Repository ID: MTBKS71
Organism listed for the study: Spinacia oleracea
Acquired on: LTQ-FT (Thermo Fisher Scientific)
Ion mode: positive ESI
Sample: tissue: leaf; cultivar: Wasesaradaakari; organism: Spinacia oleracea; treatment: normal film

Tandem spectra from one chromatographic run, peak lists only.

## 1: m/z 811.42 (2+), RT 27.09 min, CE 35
736.55 100
680.06 69
737.39 25
1164.43 18
666.53 17
1165.47 17
788.18 17
680.92 16
665.79 15
722.60 14

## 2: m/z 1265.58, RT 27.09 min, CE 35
1039.02 100
667.41 14
1072.22 14
1233.17 8

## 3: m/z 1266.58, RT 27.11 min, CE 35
1104.12 100
457.39 68
395.38 41

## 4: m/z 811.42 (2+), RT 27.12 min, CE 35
736.56 100
680.04 67
666.07 25
1164.48 19
737.43 18
722.65 17
680.92 16
1165.48 15
788.14 15
1221.45 11

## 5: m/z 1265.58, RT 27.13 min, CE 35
1121.63 100
666.78 38
1154.46 8
998.29 7

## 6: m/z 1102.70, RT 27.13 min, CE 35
666.30 100
665.25 84
1084.70 36
648.29 31
647.30 26
1044.36 22
486.24 19
485.21 16
339.23 10
607.28 8

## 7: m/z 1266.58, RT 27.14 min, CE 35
415.08 100
1021.96 84
718.37 78
942.02 45
683.35 30

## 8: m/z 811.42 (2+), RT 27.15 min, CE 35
736.61 100
680.08 66
737.45 22
1165.55 20
1164.50 18
788.14 18
680.90 17
666.34 16
722.99 13
1221.43 10

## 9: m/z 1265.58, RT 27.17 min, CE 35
598.30 100

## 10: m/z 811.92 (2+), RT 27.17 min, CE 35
737.49 100
736.67 86
680.18 85
680.96 65
1165.45 30
788.65 24
723.44 22
666.29 21
1166.44 20
666.96 19

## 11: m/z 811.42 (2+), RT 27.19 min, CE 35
736.94 100
736.26 62
680.42 61
679.74 45
666.09 30
722.76 28
1164.45 26
1165.50 22
788.11 17
1222.42 14

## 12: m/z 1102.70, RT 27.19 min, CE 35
666.25 100
665.24 85
1084.53 46
648.30 34
647.23 30
486.16 23
485.21 22
1044.53 20
607.38 15
608.29 13

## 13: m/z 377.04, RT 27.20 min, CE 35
309.03 100
308.00 58

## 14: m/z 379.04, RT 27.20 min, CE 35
310.93 100
309.94 68

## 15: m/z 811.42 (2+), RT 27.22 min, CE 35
736.64 100
680.12 60
666.60 16
723.06 15
737.44 15
1165.41 15
680.99 14
1164.49 14
788.51 11
1221.53 11

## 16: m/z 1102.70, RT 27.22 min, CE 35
666.30 100
665.29 64
1084.59 28
647.30 28
1044.43 24
648.25 21
892.33 15
485.33 13
486.23 13
607.36 9

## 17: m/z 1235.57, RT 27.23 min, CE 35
1206.06 100
1103.29 79
635.87 47

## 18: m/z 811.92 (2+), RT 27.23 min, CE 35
737.15 100
680.25 60
681.01 24
736.48 20
666.22 19
1165.53 18
722.71 13
1164.63 12
788.28 11
1222.46 11

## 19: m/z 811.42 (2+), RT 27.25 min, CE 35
736.56 100
680.08 75
737.36 23
1164.47 21
1165.42 19
666.60 18
722.94 16
665.84 14
680.98 12
1222.54 11

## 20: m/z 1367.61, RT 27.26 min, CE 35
1108.89 100

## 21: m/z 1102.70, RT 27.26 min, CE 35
666.24 100
665.23 80
1084.66 44
648.35 34
1044.36 22
486.20 22
647.24 18
487.18 14
892.40 11
607.37 10

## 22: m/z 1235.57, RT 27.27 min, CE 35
791.59 100
1189.63 69

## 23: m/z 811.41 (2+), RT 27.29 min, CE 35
736.97 100
680.05 97
736.23 54
1164.47 28
665.86 19
1165.44 19
666.58 18
723.03 17
788.19 17
681.02 14

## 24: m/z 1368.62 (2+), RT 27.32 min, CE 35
875.48 100
1964.47 56

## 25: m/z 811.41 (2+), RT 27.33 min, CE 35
736.57 100
680.06 64
666.05 22
722.62 19
1164.43 17
737.55 16
1165.48 14
788.51 11
680.98 11
1065.40 10

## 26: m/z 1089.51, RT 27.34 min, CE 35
355.44 100
956.82 75
735.39 64
818.93 62
950.38 44
423.46 41
949.44 37
470.99 19

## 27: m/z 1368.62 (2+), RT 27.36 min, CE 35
1565.10 100
840.51 9

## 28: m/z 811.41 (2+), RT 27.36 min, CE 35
736.59 100
680.03 71
666.07 23
1164.42 21
737.43 19
722.62 17
1165.48 15
788.08 15
681.01 12
1221.49 11

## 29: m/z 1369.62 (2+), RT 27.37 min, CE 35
1403.96 100
1051.19 68
1866.79 22
810.64 11
1951.35 4

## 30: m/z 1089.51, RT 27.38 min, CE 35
684.86 100
950.05 92
426.58 82
667.00 59
910.11 31
1071.49 26
665.34 26

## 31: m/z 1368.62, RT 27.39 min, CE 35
810.35 100

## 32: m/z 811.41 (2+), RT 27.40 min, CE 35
736.54 100
680.53 44
679.80 39
666.10 27
737.47 24
722.63 22
1164.47 20
788.07 17
1165.48 16
1221.48 10

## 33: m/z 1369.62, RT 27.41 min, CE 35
717.51 100

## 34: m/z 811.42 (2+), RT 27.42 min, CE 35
736.62 100
680.07 71
666.19 26
722.70 22
1164.52 19
1165.52 18
737.52 13
681.02 12
1221.48 11
788.15 11

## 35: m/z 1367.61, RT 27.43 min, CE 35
1340.35 100
1341.20 94

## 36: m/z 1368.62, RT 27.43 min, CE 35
1117.59 100
1120.51 37
1118.69 28

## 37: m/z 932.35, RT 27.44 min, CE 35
898.59 100
860.90 32
836.93 28
790.17 16
896.29 13
865.22 12
911.65 12
892.57 11
880.27 11
860.01 9

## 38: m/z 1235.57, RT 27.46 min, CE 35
677.17 100
799.22 21

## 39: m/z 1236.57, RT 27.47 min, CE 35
1088.82 100
639.78 45

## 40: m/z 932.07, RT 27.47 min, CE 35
899.01 100
860.65 80
898.31 57
837.13 32
888.98 19
747.29 18
799.50 18
911.65 17
889.69 17
714.60 17

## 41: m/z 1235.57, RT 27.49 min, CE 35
1026.74 100

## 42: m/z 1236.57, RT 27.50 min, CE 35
932.62 100
1197.03 24
1028.30 11

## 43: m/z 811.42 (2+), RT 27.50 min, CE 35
736.55 100
680.44 46
679.71 34
666.07 21
1164.44 20
788.09 18
1165.39 15
737.45 15
722.98 14
1221.54 10

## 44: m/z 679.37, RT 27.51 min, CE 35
589.42 100
643.29 82
460.20 73
357.80 71
200.27 59
425.20 47
635.17 39
457.61 33
661.11 27

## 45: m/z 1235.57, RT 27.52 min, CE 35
648.31 100

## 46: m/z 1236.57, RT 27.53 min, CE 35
722.97 100
911.38 56

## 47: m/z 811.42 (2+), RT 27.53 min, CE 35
736.84 100
680.35 65
736.24 58
679.71 47
666.14 39
737.49 34
722.64 28
1164.51 26
1165.50 26
788.15 26

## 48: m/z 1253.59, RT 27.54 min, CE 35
1056.17 100

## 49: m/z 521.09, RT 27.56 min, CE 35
345.06 100

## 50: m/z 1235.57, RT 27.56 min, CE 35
1034.26 100

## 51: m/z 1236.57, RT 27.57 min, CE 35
1174.80 100
962.35 95
900.31 16

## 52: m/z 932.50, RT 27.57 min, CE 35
898.93 100
860.90 90
837.29 38
827.98 34
898.29 33
896.74 32
799.38 21
912.47 20
747.43 19
560.10 19

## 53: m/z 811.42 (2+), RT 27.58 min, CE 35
736.54 100
680.08 63
788.13 21
1165.46 19
1164.38 18
737.47 18
666.45 14
680.85 13
723.00 12
665.82 11

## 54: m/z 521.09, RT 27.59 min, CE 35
345.10 100

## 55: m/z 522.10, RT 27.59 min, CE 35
345.07 100
346.05 77

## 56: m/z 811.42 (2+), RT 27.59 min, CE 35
736.58 100
680.05 64
737.39 22
1164.47 17
1165.47 17
666.47 15
723.05 13
665.76 13
788.55 12
680.97 10

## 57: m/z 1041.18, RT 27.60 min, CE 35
889.82 100
685.32 74
970.43 51
767.70 47
416.06 27
619.42 13
1023.49 12

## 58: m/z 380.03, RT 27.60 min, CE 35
312.00 100
311.19 49
310.13 14

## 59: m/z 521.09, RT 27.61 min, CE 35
345.08 100

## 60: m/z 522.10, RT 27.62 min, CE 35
345.04 100
346.07 74

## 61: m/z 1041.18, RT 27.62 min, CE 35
624.41 100
954.60 91
879.48 82
813.04 60
705.45 39

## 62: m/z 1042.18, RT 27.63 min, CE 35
871.88 100
810.89 71
895.07 43
899.87 39
542.94 26
1005.27 23
835.01 22
562.23 21
655.55 21

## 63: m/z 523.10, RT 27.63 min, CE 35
346.07 100
347.07 62
345.07 54

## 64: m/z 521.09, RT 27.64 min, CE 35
345.08 100

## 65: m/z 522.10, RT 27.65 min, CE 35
345.09 100
346.07 59

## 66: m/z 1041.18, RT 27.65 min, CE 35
1019.08 100
875.70 76
704.28 17
988.36 6

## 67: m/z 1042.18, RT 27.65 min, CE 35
467.53 100
785.51 85
994.15 38

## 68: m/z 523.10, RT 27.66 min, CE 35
346.04 100
345.05 52
347.06 52

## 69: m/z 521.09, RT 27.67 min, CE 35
345.10 100

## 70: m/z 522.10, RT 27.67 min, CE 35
345.04 100
346.05 66

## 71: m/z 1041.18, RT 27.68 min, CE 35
1015.38 100
997.33 65
824.36 25
375.83 18

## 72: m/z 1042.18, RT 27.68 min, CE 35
675.19 100
866.30 70
340.46 51

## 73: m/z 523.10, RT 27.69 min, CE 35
346.06 100
347.03 64
345.08 54

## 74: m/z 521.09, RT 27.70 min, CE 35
345.02 100

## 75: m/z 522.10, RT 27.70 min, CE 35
345.09 100
346.08 63

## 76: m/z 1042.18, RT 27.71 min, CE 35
963.35 100
673.27 61
662.79 40

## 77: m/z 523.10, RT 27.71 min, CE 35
346.12 100
345.16 51
347.12 50

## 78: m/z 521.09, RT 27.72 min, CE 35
345.05 100

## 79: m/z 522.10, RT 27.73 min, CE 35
345.15 100
346.11 88

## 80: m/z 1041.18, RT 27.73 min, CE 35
810.08 100
602.19 35

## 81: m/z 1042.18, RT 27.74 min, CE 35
881.47 100

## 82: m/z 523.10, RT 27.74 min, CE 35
346.11 100
347.11 53
345.13 52

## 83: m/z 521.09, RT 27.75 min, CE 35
345.05 100

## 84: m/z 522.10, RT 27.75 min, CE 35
345.09 100
346.07 81

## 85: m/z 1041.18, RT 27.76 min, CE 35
979.23 100
725.11 9
970.30 6

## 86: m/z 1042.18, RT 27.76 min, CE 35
524.39 100
1013.77 61
627.24 56
864.07 44
662.58 26

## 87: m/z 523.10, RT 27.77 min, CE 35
347.07 100
346.05 77
345.02 58

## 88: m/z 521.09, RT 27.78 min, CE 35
345.05 100

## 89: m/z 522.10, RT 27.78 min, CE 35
345.08 100
346.06 69

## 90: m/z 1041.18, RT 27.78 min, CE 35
882.32 100
879.49 76

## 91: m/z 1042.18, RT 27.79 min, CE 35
525.31 100
493.18 48
966.20 40
687.34 37
540.58 24
616.41 19
1013.83 17

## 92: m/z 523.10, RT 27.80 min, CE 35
347.14 100
346.10 96
345.13 65

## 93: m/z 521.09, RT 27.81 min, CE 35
345.04 100

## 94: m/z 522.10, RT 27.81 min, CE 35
345.05 100
346.08 62

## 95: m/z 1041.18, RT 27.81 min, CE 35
742.63 100
928.51 55
357.21 54
981.41 39

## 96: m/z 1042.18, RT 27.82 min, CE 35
662.29 100
1023.96 83
347.28 67
861.22 65
526.02 48

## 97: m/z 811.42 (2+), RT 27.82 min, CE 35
736.60 100
680.09 68
666.03 22
1164.39 18
737.42 16
788.04 15
722.60 15
1165.43 13
680.97 10
1221.51 8

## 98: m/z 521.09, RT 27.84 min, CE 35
345.02 100

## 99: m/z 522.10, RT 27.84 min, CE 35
345.08 100
346.07 71

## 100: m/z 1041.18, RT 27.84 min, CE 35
996.18 100
826.69 46
1023.33 44
